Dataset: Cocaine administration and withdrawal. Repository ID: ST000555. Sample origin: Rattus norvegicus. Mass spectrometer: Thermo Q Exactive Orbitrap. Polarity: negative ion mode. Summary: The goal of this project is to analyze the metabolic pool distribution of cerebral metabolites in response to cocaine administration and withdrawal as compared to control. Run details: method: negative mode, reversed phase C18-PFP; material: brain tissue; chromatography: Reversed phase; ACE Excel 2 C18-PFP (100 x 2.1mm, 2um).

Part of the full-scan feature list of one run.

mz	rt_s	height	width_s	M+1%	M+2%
824.8	369	8.5e3	4	-	-
677.7	369	7.6e3	12	-	-
465.5	369	7.3e3	9	-	-
801.6	369	6.7e3	2	-	-
855.5	370	2.7e4	8	72	-
827.7	370	1.8e4	19	-	-
989.7	370	1.7e4	9	-	-
953.2	370	1.6e4	7	-	-
959.1	370	1.6e4	3	-	-
930.5	370	1.4e4	9	-	-
692.3	370	1.3e4	5	-	-
867.8	370	1.0e4	4	-	-
996.7	370	9.4e3	5	-	-
814.7	370	9.0e3	7	-	-
617.2	370	9.0e3	5	-	-
893.3	370	8.5e3	7	-	-
650.9	370	7.9e3	11	-	-
816.6	370	7.6e3	4	-	-
679.6	370	6.8e3	10	-	-
706.6	370	6.8e3	4	-	-
915.3	370	3.5e4	6	-	-
957.8	370	2.7e4	7	-	-
999.6	370	1.1e4	5	-	-
700.5	370	1.0e4	3	-	-
998.7	370	8.6e3	7	-	-
615.5	370	6.4e3	4	-	-
708.5	370	6.4e3	7	-	-
323.4	370	6.0e3	2	-	-
884.4	370	2.6e4	7	-	-
979.9	370	2.5e4	6	-	-
806.6	370	2.3e4	5	-	-
422.8	370	2.0e4	3	-	-
414.9	370	1.9e4	5	-	-
918.8	370	1.6e4	4	57	-
727.7	370	1.5e4	4	-	-
869.4	370	1.4e4	7	-	-
912.6	370	1.4e4	4	-	-
689.5	370	1.3e4	1	-	-
796.6	370	9.4e3	10	-	-
748.5	370	9.4e3	4	-	-
